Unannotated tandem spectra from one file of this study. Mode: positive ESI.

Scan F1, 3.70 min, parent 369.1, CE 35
'327.1' '100', '309.2' '67', '326.5' '31', '351.4' '13', '350.6' '13', '345.0' '10', '362.6' '9', '298.8' '9', '325.0' '8', '339.9' '7', '345.9' '6', '310.2' '5', '316.2' '5', '328.1' '5', '363.8' '4', '308.2' '4', '357.1' '4', '314.2' '4', '307.4' '3', '343.9' '3', '280.9' '3', '312.8' '3', '295.3' '3', '324.0' '3', '297.3' '3', '311.0' '2', '369.2' '2', '342.9' '2', '298.1' '2', '321.4' '2', '311.8' '2', '279.8' '2', '278.6' '2'

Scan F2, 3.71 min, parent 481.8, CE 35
'458.0' '100', '440.0' '77', '463.2' '73', '421.3' '34', '464.4' '26', '474.7' '22', '457.2' '19', '438.7' '14', '472.7' '14', '425.2' '14', '482.1' '13', '453.9' '13', '339.0' '12', '475.8' '11', '355.2' '11', '423.4' '10', '399.1' '10', '437.3' '10', '416.4' '8', '408.0' '8', '311.3' '8', '455.2' '7', '353.6' '7', '426.1' '7', '368.1' '7', '435.0' '6', '294.4' '6', '466.0' '6', '469.3' '6', '436.0' '6', '411.7' '6', '309.4' '6', '358.9' '5', '362.3' '5', '221.2' '5', '419.3' '5'

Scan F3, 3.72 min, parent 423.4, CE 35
'405.2' '100', '330.1' '56', '329.1' '39', '406.3' '39', '395.3' '22', '346.1' '19', '331.1' '18', '313.1' '13', '423.4' '11', '312.2' '9', '382.1' '8', '399.9' '7', '345.2' '7', '285.1' '6', '378.3' '6', '417.7' '6', '168.1' '6', '302.2' '5', '347.2' '5', '396.3' '5', '411.5' '4', '360.1' '4', '284.2' '3', '300.1' '3', '359.1' '3', '344.6' '3', '169.1' '3', '311.1' '3', '379.2' '3', '353.2' '3', '301.3' '2', '388.3' '2', '314.3' '2', '352.5' '2', '387.2' '2', '414.8' '2'

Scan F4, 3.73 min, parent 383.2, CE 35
'355.1' '100', '342.0' '67', '354.2' '50', '360.0' '45', '329.3' '43', '365.2' '37', '382.9' '36', '327.4' '29', '310.3' '28', '328.5' '22', '359.3' '21', '337.6' '18', '313.2' '17', '364.3' '17', '374.1' '16', '237.1' '15', '293.2' '15', '357.3' '15', '330.3' '14', '338.9' '14', '311.2' '13', '307.1' '12', '340.1' '12', '309.3' '12', '296.0' '12', '236.0' '12', '380.3' '11', '292.3' '11', '168.0' '11', '319.2' '11', '256.0' '11', '154.7' '10', '291.2' '10', '370.5' '9', '312.1' '9', '376.9' '9'

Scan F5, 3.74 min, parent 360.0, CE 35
'342.1' '100', '341.3' '93', '336.0' '71', '318.9' '66', '300.3' '65', '285.5' '54', '316.0' '49', '331.8' '45', '360.1' '45', '283.2' '41', '351.0' '40', '337.0' '37', '357.9' '36', '297.3' '32', '269.8' '30', '301.1' '29', '286.8' '28', '289.1' '28', '291.0' '28', '271.9' '27', '349.9' '26', '303.7' '25', '348.1' '24', '247.0' '23', '289.9' '23', '233.9' '22', '314.0' '22', '299.2' '21', '318.0' '20', '177.2' '19', '315.0' '18', '333.7' '18', '240.2' '18', '138.5' '16', '304.9' '16', '302.5' '16'

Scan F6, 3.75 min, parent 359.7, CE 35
'318.0' '100', '335.6' '80', '341.1' '55', '288.9' '52', '342.2' '39', '360.0' '35', '300.8' '26', '332.0' '23', '299.1' '23', '316.0' '23', '317.3' '20', '286.9' '19', '340.4' '19', '330.9' '19', '287.9' '18', '336.6' '18', '283.4' '17', '243.0' '16', '284.8' '16', '354.6' '15', '333.7' '15', '315.0' '15', '357.0' '14', '267.0' '14', '349.7' '14', '247.1' '13', '314.3' '12', '285.9' '12', '298.3' '12', '350.6' '12', '282.7' '12', '300.1' '12', '240.8' '10', '270.1' '10', '303.1' '9', '353.9' '9'

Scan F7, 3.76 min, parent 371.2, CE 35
'355.2' '100', '352.9' '41', '347.7' '35', '370.8' '28', '330.0' '16', '311.1' '15', '329.1' '13', '315.2' '11', '327.9' '11', '327.1' '9', '300.9' '8', '362.4' '7', '310.3' '7', '347.0' '6', '348.8' '6', '309.2' '5', '284.0' '5', '342.9' '5', '307.2' '5', '325.2' '4', '259.1' '4', '368.9' '4', '298.0' '4', '285.2' '4', '297.2' '4', '299.8' '4', '357.3' '4', '146.8' '4', '295.3' '3', '287.2' '3', '299.0' '3', '354.1' '3', '308.1' '3', '344.9' '3', '221.1' '3', '222.9' '3'

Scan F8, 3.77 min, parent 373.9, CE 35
'350.9' '100', '355.5' '84', '357.1' '81', '332.1' '76', '333.0' '57', '314.2' '55', '356.4' '53', '350.2' '53', '374.0' '41', '354.7' '38', '297.2' '37', '328.9' '34', '329.9' '34', '309.2' '32', '362.7' '29', '285.0' '26', '302.2' '25', '244.9' '25', '187.1' '24', '328.1' '23', '284.3' '22', '256.8' '21', '299.4' '21', '259.9' '20', '300.1' '20', '330.8' '20', '255.0' '19', '311.3' '18', '262.0' '18', '364.3' '17', '313.3' '16', '360.9' '15', '223.8' '15', '287.2' '15', '315.2' '15', '298.0' '15'

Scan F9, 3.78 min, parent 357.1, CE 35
'333.7' '100', '338.9' '96', '356.9' '83', '316.0' '81', '287.0' '65', '328.7' '48', '286.2' '39', '269.0' '33', '301.1' '28', '268.1' '27', '285.1' '26', '334.7' '23', '297.2' '22', '344.9' '21', '315.1' '21', '302.5' '18', '351.9' '17', '266.9' '17', '354.1' '17', '245.1' '15', '310.9' '15', '318.9' '14', '271.2' '14', '329.6' '12', '347.3' '12', '250.3' '11', '312.9' '11', '340.2' '11', '298.9' '10', '293.0' '10', '295.0' '10', '342.3' '10', '284.4' '9', '317.0' '9', '296.1' '9', '264.8' '9'

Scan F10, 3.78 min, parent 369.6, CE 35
'328.2' '100', '345.8' '53', '327.1' '52', '309.2' '27', '310.2' '25', '351.0' '24', '282.1' '23', '326.4' '19', '298.0' '12', '352.4' '10', '351.6' '9', '363.2' '9', '324.3' '7', '369.8' '7', '325.0' '6', '307.2' '6', '312.9' '6', '298.9' '6', '342.0' '6', '364.0' '5', '344.7' '5', '341.1' '5', '254.0' '4', '296.1' '4', '300.0' '4', '304.2' '4', '361.7' '4', '353.2' '4', '281.0' '4', '357.5' '4', '279.0' '4', '295.1' '3', '297.1' '3', '346.9' '3', '328.9' '3', '313.6' '3'

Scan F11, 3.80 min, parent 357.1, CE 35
'333.7' '100', '338.8' '96', '356.8' '89', '315.9' '64', '287.0' '60', '334.8' '29', '328.8' '26', '312.8' '25', '330.8' '24', '269.0' '24', '350.8' '22', '348.1' '18', '282.4' '15', '346.9' '15', '344.7' '15', '285.9' '14', '285.0' '13', '328.0' '13', '340.1' '12', '311.5' '12', '322.4' '11', '240.9' '10', '297.0' '10', '298.0' '9', '300.9' '9', '352.1' '9', '293.0' '9', '314.0' '9', '242.3' '8', '310.7' '8', '267.3' '8', '295.2' '8', '274.9' '7', '114.9' '7', '349.0' '7', '294.6' '7'

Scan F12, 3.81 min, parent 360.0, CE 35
'336.9' '100', '341.4' '77', '315.9' '62', '342.2' '62', '360.1' '46', '318.9' '45', '300.8' '45', '335.8' '45', '288.0' '44', '289.0' '43', '243.9' '37', '269.9' '36', '316.9' '35', '284.1' '33', '347.4' '31', '350.6' '31', '354.5' '28', '317.9' '27', '349.7' '27', '353.3' '26', '286.1' '26', '271.2' '25', '334.7' '25', '253.4' '24', '268.8' '24', '332.0' '23', '331.3' '23', '315.0' '23', '339.9' '20', '283.2' '19', '295.8' '19', '304.6' '19', '296.5' '18', '356.8' '18', '247.1' '18', '303.4' '17'
